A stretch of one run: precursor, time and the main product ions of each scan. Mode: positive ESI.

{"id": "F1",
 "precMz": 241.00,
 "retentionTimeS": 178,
 "ms2": [[52.924, 67], [60.046, 70], [73.030, 109], [192.007, 71], [213.993, 1000], [223.978, 410], [232.004, 682]]}

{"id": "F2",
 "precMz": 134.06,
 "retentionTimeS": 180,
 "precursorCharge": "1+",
 "ms2": [[53.040, 8], [74.061, 7], [79.055, 76], [88.023, 7], [91.055, 161], [95.050, 6], [104.050, 46], [105.034, 27], [105.058, 10], [105.071, 8], [106.042, 5], [106.066, 310], [107.050, 9], [107.069, 18], [109.066, 21], [116.050, 110], [116.071, 6], [119.062, 6], [120.046, 5], [124.052, 10], [132.045, 20], [134.060, 1000]]}

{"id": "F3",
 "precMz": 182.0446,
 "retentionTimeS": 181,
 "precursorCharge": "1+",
 "ms2": [[71.050, 18], [71.077, 13], [82.066, 13], [83.086, 18], [92.050, 17], [93.071, 14], [95.013, 16], [100.051, 59], [108.045, 85], [110.061, 83], [136.040, 203], [136.076, 16], [138.055, 17], [154.050, 321], [155.821, 15], [163.051, 68], [164.035, 495], [182.045, 1000]]}

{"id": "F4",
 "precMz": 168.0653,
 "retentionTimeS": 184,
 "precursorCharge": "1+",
 "ms2": [[109.066, 29], [121.103, 18], [122.061, 27], [123.081, 24], [127.040, 16], [140.046, 57], [141.030, 21], [149.024, 60], [150.056, 1000], [168.066, 275]]}

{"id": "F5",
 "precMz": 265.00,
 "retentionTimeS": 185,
 "ms2": [[196.967, 15], [223.955, 13], [223.978, 398], [237.995, 24], [241.988, 1000], [251.982, 10], [256.004, 292]]}

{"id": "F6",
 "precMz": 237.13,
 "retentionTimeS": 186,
 "ms2": [[71.976, 17], [103.040, 1000], [219.077, 31]]}

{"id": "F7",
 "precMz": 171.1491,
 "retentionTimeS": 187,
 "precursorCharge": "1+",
 "ms2": [[52.917, 6], [55.055, 11], [63.019, 6], [67.967, 7], [72.045, 227], [83.087, 59], [89.072, 549], [110.914, 9], [111.045, 8], [114.962, 8], [125.061, 19], [125.097, 9], [128.882, 9], [135.045, 19], [152.071, 16], [153.055, 17], [153.066, 19], [171.150, 1000]]}

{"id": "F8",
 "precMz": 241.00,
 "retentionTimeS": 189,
 "ms2": [[70.027, 65], [213.993, 1000], [223.979, 576], [232.004, 731]]}

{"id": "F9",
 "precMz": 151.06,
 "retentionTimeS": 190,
 "ms2": [[58.066, 42], [59.074, 86], [80.050, 128], [81.901, 17], [89.061, 136], [89.925, 18], [92.027, 26], [104.051, 177], [105.058, 234], [108.045, 49], [109.066, 20], [110.037, 24], [120.045, 469], [122.061, 22], [133.053, 633], [134.061, 1000], [151.063, 591]]}

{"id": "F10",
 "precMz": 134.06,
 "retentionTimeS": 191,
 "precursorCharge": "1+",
 "ms2": [[52.980, 23], [73.030, 48], [74.061, 35], [79.055, 127], [84.875, 24], [88.022, 40], [91.055, 116], [92.071, 34], [104.050, 29], [106.066, 354], [116.050, 50], [134.061, 1000]]}

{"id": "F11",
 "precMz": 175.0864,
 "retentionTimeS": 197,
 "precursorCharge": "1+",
 "ms2": [[56.063, 25], [56.978, 27], [84.046, 36], [88.022, 29], [94.066, 56], [98.985, 309], [130.066, 419], [132.045, 537], [134.081, 52], [146.061, 43], [157.077, 339], [158.061, 1000], [158.082, 67], [159.064, 34], [175.088, 498]]}

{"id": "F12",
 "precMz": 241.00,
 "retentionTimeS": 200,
 "ms2": [[51.943, 37], [73.029, 48], [108.922, 58], [184.138, 75], [193.021, 56], [213.993, 1000], [223.978, 482], [232.004, 550]]}

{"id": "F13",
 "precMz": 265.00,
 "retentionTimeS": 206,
 "ms2": [[109.029, 12], [196.967, 12], [223.978, 451], [241.988, 1000], [256.004, 329]]}

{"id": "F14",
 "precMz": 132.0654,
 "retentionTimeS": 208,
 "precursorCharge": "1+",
 "ms2": [[57.902, 14], [60.045, 1000], [68.051, 44], [72.045, 47], [73.029, 122], [84.045, 28], [85.029, 26], [86.061, 24], [86.097, 30], [89.061, 30], [91.055, 41], [105.071, 28], [114.056, 78], [114.092, 33], [132.066, 390]]}

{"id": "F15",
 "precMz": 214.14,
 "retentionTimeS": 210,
 "ms2": [[51.014, 9], [74.097, 22], [88.077, 47], [133.946, 12], [214.142, 1000]]}

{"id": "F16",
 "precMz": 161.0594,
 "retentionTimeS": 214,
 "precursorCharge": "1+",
 "ms2": [[103.040, 184], [105.070, 34], [133.065, 493], [134.061, 112], [161.060, 1000]]}

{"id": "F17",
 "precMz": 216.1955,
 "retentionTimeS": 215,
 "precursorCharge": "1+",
 "ms2": [[76.077, 108], [116.108, 191], [155.071, 10], [173.082, 13], [216.197, 1000]]}

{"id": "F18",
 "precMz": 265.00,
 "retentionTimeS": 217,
 "ms2": [[134.061, 14], [196.967, 29], [223.978, 426], [241.988, 1000], [256.004, 322]]}

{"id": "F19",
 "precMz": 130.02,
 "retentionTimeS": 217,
 "ms2": [[57.071, 15], [69.993, 140], [74.097, 21], [84.045, 21], [85.029, 14], [87.020, 1000], [88.023, 12]]}

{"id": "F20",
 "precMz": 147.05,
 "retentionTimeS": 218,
 "ms2": [[51.028, 25], [57.082, 26], [61.041, 225], [64.965, 31], [86.924, 35], [87.020, 976], [87.045, 158], [88.040, 38], [102.055, 49], [104.046, 427], [119.050, 45], [123.965, 336], [130.025, 1000], [130.124, 38], [142.159, 32]]}

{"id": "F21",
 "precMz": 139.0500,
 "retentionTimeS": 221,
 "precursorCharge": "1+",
 "ms2": [[83.087, 31], [93.046, 30], [95.061, 23], [111.056, 25], [121.040, 1000], [122.024, 11], [122.044, 27], [122.084, 10], [139.051, 469]]}

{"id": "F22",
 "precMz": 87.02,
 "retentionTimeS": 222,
 "ms2": [[69.993, 1000], [70.066, 375], [70.997, 11], [87.020, 508]]}

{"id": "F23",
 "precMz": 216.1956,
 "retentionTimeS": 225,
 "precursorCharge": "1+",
 "ms2": [[76.077, 106], [85.066, 9], [116.108, 191], [117.111, 9], [123.117, 9], [155.071, 7], [160.134, 6], [216.196, 1000]]}

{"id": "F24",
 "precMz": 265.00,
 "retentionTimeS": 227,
 "ms2": [[134.061, 36], [196.967, 11], [223.978, 386], [237.994, 13], [241.988, 1000], [256.004, 333]]}

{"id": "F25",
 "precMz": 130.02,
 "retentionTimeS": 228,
 "ms2": [[57.071, 13], [69.993, 169], [74.097, 35], [87.020, 1000], [88.023, 11], [114.962, 11]]}

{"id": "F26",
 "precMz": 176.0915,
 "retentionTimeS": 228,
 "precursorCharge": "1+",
 "ms2": [[60.045, 11], [68.051, 13], [80.051, 8], [98.061, 58], [98.985, 41], [116.071, 114], [134.082, 728], [135.085, 9], [149.024, 70], [158.082, 750], [159.085, 35], [176.092, 1000]]}

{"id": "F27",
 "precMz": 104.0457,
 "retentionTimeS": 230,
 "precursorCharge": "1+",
 "ms2": [[59.027, 19], [60.082, 55], [61.041, 1000], [104.046, 132]]}

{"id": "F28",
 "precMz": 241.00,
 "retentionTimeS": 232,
 "ms2": [[60.045, 98], [71.037, 45], [184.139, 63], [196.874, 42], [213.993, 1000], [223.978, 328], [232.005, 606]]}

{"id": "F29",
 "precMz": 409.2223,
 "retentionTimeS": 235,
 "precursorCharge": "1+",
 "ms2": [[50.930, 59], [159.118, 68], [241.178, 74], [290.737, 73], [327.197, 106], [337.180, 85], [355.191, 342], [373.202, 450], [391.212, 462], [402.086, 86], [409.224, 1000]]}

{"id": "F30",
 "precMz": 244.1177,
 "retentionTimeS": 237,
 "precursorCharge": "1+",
 "ms2": [[53.080, 22], [53.992, 26], [64.052, 29], [71.050, 30], [95.050, 113], [112.077, 119], [113.060, 449], [114.056, 1000], [115.040, 46], [132.066, 377], [199.803, 32], [226.107, 51], [244.120, 111]]}

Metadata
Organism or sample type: Bradyrhizobium
Acquired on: Q Exactive
Preparation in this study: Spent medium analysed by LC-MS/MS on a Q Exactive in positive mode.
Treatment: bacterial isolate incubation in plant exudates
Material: spent medium
Strain: URHA0013
Method: Q Exactive, positive mode, LC-MS/MS
Dataset: Avena isolates exudates uptake
